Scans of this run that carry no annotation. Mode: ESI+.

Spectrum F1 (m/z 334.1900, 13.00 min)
mass,Abund
97.0762,21
99.1236,12
101.0983,20
109.1312,16
113.0587,21
115.1468,20
123.1055,12
131.0772,10
137.1809,6
149.0716,21
153.1502,11
155.2003,17
157.1632,12
167.1214,15
169.2040,13
171.1039,15
204.1349,8
211.2348,5
215.2130,10
220.2257,6
243.2218,6
274.2123,9
276.2409,7
298.3373,8
299.2765,20
306.1929,7
316.3564,70
317.2147,100

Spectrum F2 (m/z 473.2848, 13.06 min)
mass,Abund
123.0495,12
197.1357,9
227.1213,9
253.1881,13
255.2039,12
267.1399,13
269.1464,10
283.1398,12
311.2766,10
313.2418,9
325.2188,11
329.1396,8
341.1885,15
343.1088,31
353.0352,10
355.2368,8
385.1221,24
399.1965,14
413.3490,23
415.3383,24
417.3268,98
427.2494,11
429.2979,16
437.2032,13
438.2736,12
455.3495,100
456.3159,85
464.9631,12

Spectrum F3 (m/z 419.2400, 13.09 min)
mass,Abund
109.1010,2
123.1164,3
149.0234,24
258.7894,2
263.9026,2
335.8265,3
360.8387,100
401.3008,3

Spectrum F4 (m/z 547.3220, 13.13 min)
mass,Abund
263.2703,4
265.1500,4
269.2345,4
319.1582,4
329.3000,4
359.3023,4
361.3022,5
387.3190,4
393.3655,4
403.3022,5
415.3375,6
417.3734,28
429.1245,4
433.2425,6
459.3933,9
471.3302,5
473.3331,6
485.5231,4
487.1599,23
489.1290,14
501.4059,4
503.3681,11
511.4332,13
512.4204,11
528.4948,19
529.4921,100
530.3810,46
538.6562,9

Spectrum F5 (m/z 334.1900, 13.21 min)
mass,Abund
97.1225,22
99.0729,17
101.1263,27
109.0218,24
111.0724,12
112.9795,32
115.1409,30
123.1578,15
131.1193,7
141.0952,7
148.9631,19
157.1487,13
167.0899,12
169.0963,27
171.1483,22
183.1675,8
203.0892,5
204.2348,9
215.1511,14
257.1537,10
259.1494,6
274.2093,12
283.1449,7
288.1381,6
298.1910,7
299.1925,15
316.2505,51
317.1335,100

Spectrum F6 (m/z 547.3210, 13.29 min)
mass,Abund
265.3024,5
332.3747,5
343.2378,7
347.2268,5
357.2783,6
361.2925,5
377.3767,5
401.3546,6
405.3868,5
415.2509,5
417.2814,28
435.3993,5
447.3414,6
459.1636,17
471.2583,7
473.3803,5
487.3893,18
488.5424,5
489.4155,17
501.3847,9
503.3772,9
511.0099,5
511.6868,10
512.3843,10
528.6031,26
529.4589,100
530.4297,43
538.4694,11

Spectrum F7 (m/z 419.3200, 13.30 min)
mass,Abund
90.9212,3
90.9886,3
97.0640,4
97.8979,3
135.1478,3
149.0234,70
152.0411,3
359.8424,4
360.8390,100
363.1751,4
401.2979,5

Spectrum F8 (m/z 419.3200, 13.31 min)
mass,Abund
85.1005,27
98.9146,2
113.1316,5
127.1713,87
149.0593,6
195.2242,2
209.1978,3
261.1654,8
265.2655,2
275.0447,100
275.7155,3
279.2055,2
289.2904,5
293.0907,26
305.1428,3
317.2179,3
331.3055,4
342.2563,2
357.0979,3
359.1666,8
360.6666,5
363.2429,5
373.2843,6
383.2253,3
384.1812,4
401.2860,42
402.2809,16
410.9050,2

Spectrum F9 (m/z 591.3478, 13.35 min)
mass,Abund
309.2824,6
333.2503,6
347.2743,7
375.2732,7
387.2608,6
401.2466,7
403.2904,6
421.3218,7
433.3250,8
435.3086,6
449.3091,6
459.3016,6
461.2823,29
471.3274,7
477.3868,7
491.3407,10
503.3265,16
514.1531,5
515.3403,8
529.4167,6
531.2983,45
533.2457,25
547.4212,7
555.3680,13
556.3083,9
573.3660,100
574.4661,62
582.6614,9

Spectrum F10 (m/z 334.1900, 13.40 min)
mass,Abund
99.0770,21
101.1357,20
109.1149,14
111.1030,17
113.1397,24
115.0527,16
121.0600,6
131.0285,5
141.0594,5
149.1214,12
154.9237,4
157.1144,12
164.1866,6
167.1537,10
169.0978,14
171.1178,23
204.1856,7
215.1988,30
237.2363,5
257.1941,8
274.2357,14
292.1805,7
298.2977,5
299.1859,22
306.2923,6
316.1973,69
317.1385,100
325.7930,6

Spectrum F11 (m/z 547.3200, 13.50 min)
mass,Abund
123.1410,4
229.2721,4
244.9648,4
265.2819,4
341.1701,4
343.0847,4
371.2326,4
403.4151,4
415.3691,4
417.3534,28
419.4157,4
427.3345,6
431.3301,4
459.3698,15
471.3977,7
473.2527,5
486.5298,5
487.3400,18
488.5974,4
489.3431,15
501.4766,9
503.3834,9
511.3907,8
512.3110,10
528.7135,18
529.5099,100
530.3950,53
538.6499,9

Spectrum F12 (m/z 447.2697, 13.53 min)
mass,Abund
99.0440,24
109.0960,12
111.1195,8
113.1310,12
115.1092,12
123.1515,12
127.0794,7
139.1293,6
141.1333,23
142.1780,10
153.1546,7
157.0744,15
165.0418,7
169.0913,28
204.1968,7
289.1963,9
290.1112,18
301.1839,7
318.2604,32
371.2032,15
385.1270,8
388.2375,9
403.2835,11
412.4922,6
413.2954,30
429.6776,19
430.4321,45
431.2574,100

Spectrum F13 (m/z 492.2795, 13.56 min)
mass,Abund
111.1484,14
113.0897,23
123.1334,20
125.0206,11
139.0904,10
157.0464,11
248.1643,10
270.2439,67
271.2457,8
333.1239,8
345.2772,8
362.0536,57
391.3029,8
403.2331,10
404.1995,11
415.2295,11
432.2396,35
433.3766,11
434.3195,8
439.3239,11
446.1646,10
447.3417,17
456.3853,15
457.2117,39
473.5075,44
474.3809,100
475.2437,82
483.9965,10

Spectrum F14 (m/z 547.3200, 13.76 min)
mass,Abund
311.1719,5
327.1308,6
355.3115,8
357.2946,5
361.2698,7
363.2861,6
373.2350,5
387.1698,5
417.1979,26
429.3264,5
431.1667,6
443.2980,6
447.3892,6
459.3786,10
470.1881,7
471.3428,7
473.3522,6
485.4259,10
487.3519,24
489.4030,19
501.3569,8
503.2725,13
511.1549,11
512.2106,16
528.5530,21
529.4220,100
530.3193,63
536.2812,6

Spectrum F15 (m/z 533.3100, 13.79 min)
mass,Abund
197.0977,7
237.2438,6
255.1988,8
361.2599,6
389.4090,6
401.3484,7
403.2959,23
417.4075,9
419.2567,9
433.3110,8
439.3584,6
445.3439,14
457.4310,9
471.3744,13
472.5642,9
473.3955,34
474.1534,11
475.1612,36
487.4733,12
489.3754,15
497.4347,21
498.2919,18
501.4778,6
505.4782,6
514.4913,10
515.3937,100
516.3234,41
524.9296,66

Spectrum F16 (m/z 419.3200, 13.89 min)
mass,Abund
95.0846,5
114.1401,3
123.0810,6
123.1171,4
143.9128,3
149.0234,78
172.8988,4
189.8535,3
199.8808,3
246.8327,4
261.8692,4
265.8445,3
284.7136,3
303.9833,4
335.8322,4
359.8195,4
360.8391,100
401.3064,4

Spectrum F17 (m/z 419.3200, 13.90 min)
mass,Abund
123.0584,3
127.1026,71
141.1639,7
149.0372,13
151.1287,3
167.1136,3
261.1041,10
275.0729,100
279.2774,4
289.2014,11
291.2100,3
293.1106,25
305.2011,5
307.2383,5
319.1147,3
331.3887,4
357.2118,3
359.1649,8
361.1613,6
362.0604,3
363.1459,10
373.3452,5
375.2523,5
383.2833,6
384.2846,4
400.2600,2
401.2648,41
402.2077,18

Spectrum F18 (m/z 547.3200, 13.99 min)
mass,Abund
271.2720,6
305.2842,9
329.2070,8
341.0056,7
377.2430,6
401.2947,7
403.3168,6
405.2166,5
415.2909,8
417.2246,35
433.3074,7
443.3827,6
459.3265,13
471.4007,10
473.3137,7
475.2767,6
485.4420,7
487.3878,23
489.3561,23
501.4236,7
503.3900,7
510.8537,5
511.5130,9
512.2776,13
528.7327,32
529.4562,100
530.3177,74
538.9995,12

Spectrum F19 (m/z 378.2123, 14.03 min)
mass,Abund
95.1296,9
97.0977,42
99.1367,54
101.0783,17
109.1129,11
111.0895,34
113.1113,41
115.1495,40
123.1059,35
137.1499,10
139.0934,15
141.1092,34
142.1057,18
155.0958,18
157.0945,55
159.1296,8
203.2099,10
231.0909,9
248.2282,38
301.1506,8
318.2328,36
320.1859,10
321.3892,7
332.3435,14
342.3846,13
343.1888,22
360.3549,100
361.2315,91

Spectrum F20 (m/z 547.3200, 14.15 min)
mass,Abund
211.2090,4
269.1455,4
303.0222,4
305.1906,7
343.3133,4
355.1055,5
383.9529,4
389.0793,4
415.2849,4
417.2499,21
433.4198,4
443.2828,5
445.4092,4
457.2986,5
459.3888,12
471.3961,8
473.3180,6
485.3842,5
487.2136,25
489.2979,18
501.3877,10
503.1988,8
511.2997,12
512.3664,9
528.7623,16
529.4938,100
530.3881,44
539.0625,6

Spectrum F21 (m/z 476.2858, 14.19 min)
mass,Abund
123.0718,6
249.1704,5
272.9749,5
291.1572,5
337.2589,6
346.2694,6
347.2212,9
361.2848,7
362.6854,5
363.3716,4
377.2490,7
387.1884,5
389.2850,11
403.3352,6
415.4155,6
417.1565,26
418.2227,5
419.2867,15
421.2292,10
431.1675,8
432.7975,4
433.4780,5
441.3179,13
442.2161,8
458.4122,20
459.3332,100
460.2454,63
468.9268,7

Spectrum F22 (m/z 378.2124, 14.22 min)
mass,Abund
97.1272,37
99.0698,68
101.1213,28
108.9648,10
111.1382,20
113.0619,33
115.1473,58
121.1568,13
123.1327,34
137.1619,9
139.1075,10
157.1957,45
171.2135,16
182.2235,11
196.1985,12
231.0046,11
248.2918,26
301.2466,10
318.1892,17
320.3209,11
332.1880,12
336.2739,13
337.2795,13
342.3638,24
343.2242,24
359.4112,12
360.2211,100
361.2151,93

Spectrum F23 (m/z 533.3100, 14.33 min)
mass,Abund
255.1635,7
271.2112,5
329.1178,7
343.2688,6
345.2717,10
347.2305,6
359.3114,5
403.3387,19
429.4314,5
433.3032,6
445.4715,14
457.2730,7
459.2695,11
471.5167,6
473.2950,30
474.1473,11
475.2304,30
487.3155,10
489.2677,9
491.7277,6
497.3613,10
498.4521,14
515.3469,100
516.3010,35
521.9875,10
523.8563,5
524.9431,68
527.4698,5

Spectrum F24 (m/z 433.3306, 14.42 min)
mass,Abund
85.0754,59
99.1385,19
127.0733,96
141.1378,95
149.0568,13
167.1459,3
261.1580,3
275.1481,90
286.9845,4
289.2105,100
293.1389,41
303.2609,5
307.3214,30
319.3891,3
321.0043,5
322.9894,4
356.3840,3
373.2950,9
375.2562,6
387.3885,5
389.2926,4
397.2162,4
398.2240,6
405.7232,3
415.2909,44
416.2720,43
425.0267,4
433.3348,91

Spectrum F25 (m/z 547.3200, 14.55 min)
mass,Abund
195.2218,4
213.0805,4
262.2930,16
333.1549,5
357.1883,4
361.2943,5
377.1045,6
417.3358,20
427.1949,5
433.1782,5
447.1181,7
453.3444,6
459.1782,18
471.3435,5
473.2826,5
485.3088,7
487.3217,27
489.2448,14
501.3758,6
503.3190,10
505.1116,4
511.1807,10
512.2784,9
528.5097,20
529.4556,100
530.3555,40
532.2483,4
538.3525,4

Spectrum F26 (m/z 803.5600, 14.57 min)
mass,Abund
92.9951,2
94.8582,2
97.0648,3
123.0412,3
133.1654,2
183.8517,2
184.0733,17
219.1747,100
220.1780,72
221.1813,16
290.7290,2
353.0280,3
491.1342,2
509.2518,2
521.9780,2
550.0674,2
620.6000,2
648.4385,3
668.3040,3
729.0653,3

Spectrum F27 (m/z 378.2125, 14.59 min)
mass,Abund
95.0289,29
97.1316,66
99.0383,84
101.1305,42
113.0303,47
115.1291,71
121.1319,14
123.1243,56
124.1587,11
137.0977,31
139.0914,16
141.0661,62
142.1728,17
153.2019,19
155.0957,19
157.0703,54
171.2083,13
191.2130,15
231.0103,15
248.1939,39
318.2279,13
320.1883,30
327.2609,13
334.2651,17
342.2311,14
343.2541,35
360.2643,100
361.1701,88

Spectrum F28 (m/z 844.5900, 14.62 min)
mass,Abund
309.2863,24
426.3057,40
489.1735,26
502.5911,36
520.6037,25
541.4378,24
558.4831,23
600.6500,28
614.4288,23
626.5132,23
656.6151,25
668.5553,23
671.5630,23
672.4818,37
695.4928,23
714.5862,49
723.8607,36
724.7415,45
757.4537,31
759.4005,26
770.7930,24
784.6509,48
785.5687,28
800.3226,30
809.6295,80
825.5280,31
826.7398,100
827.7267,76

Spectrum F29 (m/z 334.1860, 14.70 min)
mass,Abund
95.1145,6
97.0991,22
99.0262,8
111.1254,12
113.0609,17
115.1076,13
125.1290,6
139.0768,6
141.0878,5
149.1566,17
153.1823,5
155.1957,5
157.1703,15
165.1709,6
169.1901,18
171.0416,24
204.1665,6
217.2634,4
235.9127,4
270.2446,4
271.2033,5
274.2168,15
288.1645,7
292.1098,9
299.2146,16
306.2357,8
316.2405,67
317.2448,100

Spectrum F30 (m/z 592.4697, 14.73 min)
mass,Abund
123.0892,2
184.1509,3
232.1566,1
248.1276,1
346.1805,1
391.3762,1
392.3428,1
419.2443,1
460.3273,1
461.2533,1
462.2244,3
478.2153,1
504.3365,2
515.2333,3
518.3469,2
532.3939,2
533.3708,3
534.3548,4
539.3203,2
546.4133,1
556.3004,1
557.2735,6
573.8879,6
574.6028,10
575.4555,17
583.8072,3
584.4618,1
592.4661,100

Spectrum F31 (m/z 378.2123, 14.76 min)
mass,Abund
97.0322,20
99.0354,28
101.1077,11
111.0770,10
113.0220,13
115.1114,20
130.9842,4
137.1511,5
139.1649,5
142.0735,4
151.1022,5
155.2026,4
157.0634,17
158.9566,7
248.1912,19
290.1104,7
301.3410,5
304.2142,4
311.3044,4
318.1732,11
320.3419,4
327.2088,5
332.3000,6
342.1715,5
343.2389,4
360.2686,32
361.2083,26
378.2099,100

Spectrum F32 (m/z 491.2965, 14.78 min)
mass,Abund
113.1357,12
123.0966,16
139.1293,10
157.1107,14
169.1549,6
270.1748,7
317.1899,8
319.3396,6
335.4028,9
362.2167,28
393.1771,6
404.3299,6
414.1797,6
415.3198,9
417.2877,7
418.2662,6
429.3339,8
432.2633,26
433.1841,10
434.3544,7
446.3393,9
447.3716,28
457.3666,32
464.3720,7
473.4149,29
474.4004,100
475.2771,64
483.6590,16

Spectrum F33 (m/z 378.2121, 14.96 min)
mass,Abund
99.1104,69
101.1381,21
111.0263,26
113.1290,38
115.1107,52
123.1381,33
125.0578,8
129.1207,11
131.0174,8
139.1345,14
141.1164,42
142.1446,12
151.0939,9
153.0997,8
157.1206,29
159.1243,11
165.1079,8
181.1684,9
191.1151,8
195.2148,8
248.1091,35
315.1680,8
318.0587,31
342.0454,14
343.0977,27
360.3659,100
361.2208,70
369.4126,11

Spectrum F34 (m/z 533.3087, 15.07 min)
mass,Abund
137.1620,5
253.1538,5
255.2003,5
305.1858,5
343.2129,9
401.4234,5
403.1961,22
405.1582,5
415.8462,5
419.2001,6
433.2350,8
439.3803,5
445.3242,24
456.1568,6
457.3157,10
461.3868,5
471.4401,8
473.2630,29
475.2437,29
477.4273,5
487.4152,9
489.1944,8
497.4687,14
498.3187,15
515.3126,100
516.3166,34
524.9396,72
527.5739,11

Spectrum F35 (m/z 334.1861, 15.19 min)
mass,Abund
99.0891,16
101.1139,28
109.0651,6
113.1233,21
115.0950,19
123.1151,22
125.1096,5
137.0512,7
141.0542,6
149.0883,21
153.1563,7
155.0967,8
157.1470,17
169.1396,24
171.0934,28
203.2217,6
204.1186,9
215.0577,17
218.8735,7
247.2326,5
257.1235,7
258.1193,5
259.1591,6
274.1859,7
298.2437,7
299.2124,19
316.2693,57
317.1646,100

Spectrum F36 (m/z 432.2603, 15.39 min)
mass,Abund
99.1201,22
111.1432,4
127.1179,66
141.0543,75
149.0279,45
157.1961,4
167.1803,8
273.1435,5
275.1140,100
279.2344,4
289.1738,96
293.2463,33
307.1970,19
313.3829,6
319.1659,4
321.0246,12
322.6691,8
333.3269,7
345.2104,5
373.2147,13
375.3361,11
387.3189,7
388.3127,6
389.2341,5
397.2816,8
415.3625,69
416.2814,79
424.9580,7

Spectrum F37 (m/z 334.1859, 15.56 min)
mass,Abund
99.1098,14
101.0633,36
109.1235,13
111.0381,12
113.1531,17
115.1118,22
123.0589,13
125.0221,8
139.0986,9
141.0895,9
149.0838,17
151.1213,7
157.1613,13
167.1945,11
169.0337,25
171.1832,29
187.1445,7
204.1821,9
206.1604,7
215.2314,33
220.8250,8
257.1338,8
271.1586,17
298.0214,8
299.2538,25
306.3076,9
316.2576,95
317.1614,100

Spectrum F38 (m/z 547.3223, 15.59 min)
mass,Abund
123.1018,6
265.3001,6
305.1418,8
329.3490,6
335.2721,7
343.2785,5
345.1977,8
346.2975,6
347.2777,6
403.2025,6
404.2517,6
417.2873,27
447.3693,8
459.3974,10
470.0731,6
471.3109,8
473.3810,6
487.3283,20
489.4089,17
501.5078,14
503.4177,10
510.8750,7
511.6159,10
512.4431,13
528.5790,24
529.4613,100
530.3943,67
538.9569,11

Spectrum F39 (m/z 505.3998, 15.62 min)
mass,Abund
237.2068,2
279.2228,3
300.3215,3
305.1171,2
319.2486,3
331.3877,3
345.1675,2
346.4052,2
347.1583,3
373.0901,4
375.2646,7
377.1379,3
403.3053,3
405.3711,2
417.3270,8
421.7315,2
429.3098,2
445.3650,12
447.3561,11
460.3272,2
461.2418,2
463.4517,4
469.3919,6
470.3477,5
487.4007,41
488.3919,14
497.0220,4
505.3949,100

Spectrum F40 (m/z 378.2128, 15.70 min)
mass,Abund
93.1056,8
97.0596,41
99.1097,50
109.1321,13
113.1075,34
115.0643,41
123.0364,30
125.1176,14
139.1054,15
141.1770,23
142.1402,22
157.0962,59
159.1306,9
171.1092,9
179.1774,11
196.1740,10
222.2340,9
231.1555,12
248.1240,62
273.1512,10
316.3448,8
318.2140,11
331.4073,8
332.2917,8
342.1969,8
343.2035,17
360.2482,100
361.2692,97

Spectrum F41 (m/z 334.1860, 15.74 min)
mass,Abund
99.0047,36
101.0581,49
111.1441,19
113.0796,23
115.0949,38
123.1642,20
149.1233,29
155.1302,10
157.1695,19
167.1016,21
169.1186,36
181.2097,7
183.1369,7
203.1276,6
204.0905,13
215.2560,15
222.2162,7
246.1238,8
257.1772,8
271.3164,17
274.1439,16
276.1790,20
277.2878,11
292.2296,6
299.3016,17
306.0020,9
316.2274,89
317.2146,100

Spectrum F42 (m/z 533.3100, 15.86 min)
mass,Abund
255.1740,12
285.2302,6
343.2035,7
373.3297,6
385.2116,6
401.2540,7
402.3509,6
403.2627,33
419.0749,7
431.3814,6
433.1743,14
445.2704,15
455.3466,8
456.2058,7
457.2901,12
459.2728,14
473.3268,43
475.1249,36
487.4175,14
489.1927,13
490.7437,7
497.2301,19
498.3101,19
514.6535,14
515.4128,100
516.3422,46
524.8536,95
527.5756,9

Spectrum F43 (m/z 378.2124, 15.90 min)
mass,Abund
97.1093,46
99.0962,68
101.1241,26
111.0822,28
113.0670,38
115.0962,44
123.0945,25
125.1299,8
137.1603,18
139.0912,11
141.1761,29
142.1379,8
150.1968,9
151.1147,12
155.1962,8
157.0287,48
159.1481,11
231.1257,11
247.2943,8
248.1856,43
295.1309,10
311.1799,10
318.2620,42
319.1502,8
320.2279,10
343.2419,23
360.2804,100
361.2513,67

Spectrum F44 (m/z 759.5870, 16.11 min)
mass,Abund
184.0723,23
267.1617,21
281.0118,44
282.0961,23
283.1383,23
355.2203,27
429.1587,31
430.1940,29
431.2076,23
503.1814,25
504.2509,49
513.4106,24
515.2297,20
570.6954,29
571.4611,27
572.6323,19
618.5723,30
629.4297,100
665.7430,22
671.5891,39
683.4785,20
699.6008,50
700.5616,54
701.6053,47
724.6597,39
729.8837,22
741.6362,97
742.4767,89

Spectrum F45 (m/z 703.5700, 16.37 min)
mass,Abund
184.0332,100
185.0346,28
186.0580,10
684.5809,6
685.5622,12

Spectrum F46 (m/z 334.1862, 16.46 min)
mass,Abund
101.1095,19
109.1240,18
111.1339,16
113.0658,15
115.1382,19
123.1109,8
141.0617,8
143.0869,5
149.0596,17
157.1861,12
165.1630,6
167.0977,12
169.1997,26
171.1669,27
180.1996,7
204.1042,9
211.2493,7
215.1389,41
234.2849,5
241.2289,8
257.1130,6
267.1293,10
274.2439,26
292.1394,8
299.2614,16
306.3001,10
316.2369,82
317.1580,100

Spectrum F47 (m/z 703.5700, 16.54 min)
mass,Abund
184.0492,100
185.0499,29
186.0640,12
684.6089,5
685.6201,13

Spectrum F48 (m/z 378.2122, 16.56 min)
mass,Abund
99.1319,53
109.0801,15
111.0769,45
113.1191,31
115.1004,43
123.1257,29
124.1198,9
131.1046,7
141.1124,23
142.1502,14
143.0761,7
155.0853,17
157.1203,41
159.1457,19
195.1318,16
219.0912,8
231.2498,10
248.2293,31
289.1995,7
311.1934,10
318.2889,21
336.3501,16
342.2598,7
343.2231,15
359.3537,15
360.3298,100
361.3131,61
369.7917,8

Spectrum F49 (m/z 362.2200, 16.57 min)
mass,Abund
97.1296,11
99.1297,17
109.1074,4
111.0576,6
113.1275,17
115.0426,6
123.0719,7
124.1201,4
137.1129,5
139.0977,7
141.1358,5
157.0600,14
235.2929,4
239.2603,3
260.2166,6
264.1786,4
285.1751,10
287.2731,3
295.0790,6
299.1192,4
302.2286,5
303.2990,3
304.2611,4
326.3110,8
327.2515,10
334.3083,4
344.3283,32
345.2144,100

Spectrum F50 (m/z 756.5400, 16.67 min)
mass,Abund
184.0537,100
185.0377,24
186.0474,7

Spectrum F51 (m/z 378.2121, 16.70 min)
mass,Abund
85.1219,7
97.1363,31
99.0876,40
101.0694,19
113.1284,38
115.0893,52
125.1326,7
132.1756,5
137.1523,9
139.1525,5
141.1429,21
142.1292,8
151.1191,5
155.1922,9
157.1186,42
165.0986,5
169.1169,5
171.0702,8
181.1052,5
195.1844,20
231.2074,7
248.2841,16
301.2197,5
318.2001,27
336.3202,8
343.1454,24
360.2791,91
361.2956,100

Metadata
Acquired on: LTQ Velos ETD
Method: LC-MS/MS lipidomics positive mode
Run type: pooled QC
Study: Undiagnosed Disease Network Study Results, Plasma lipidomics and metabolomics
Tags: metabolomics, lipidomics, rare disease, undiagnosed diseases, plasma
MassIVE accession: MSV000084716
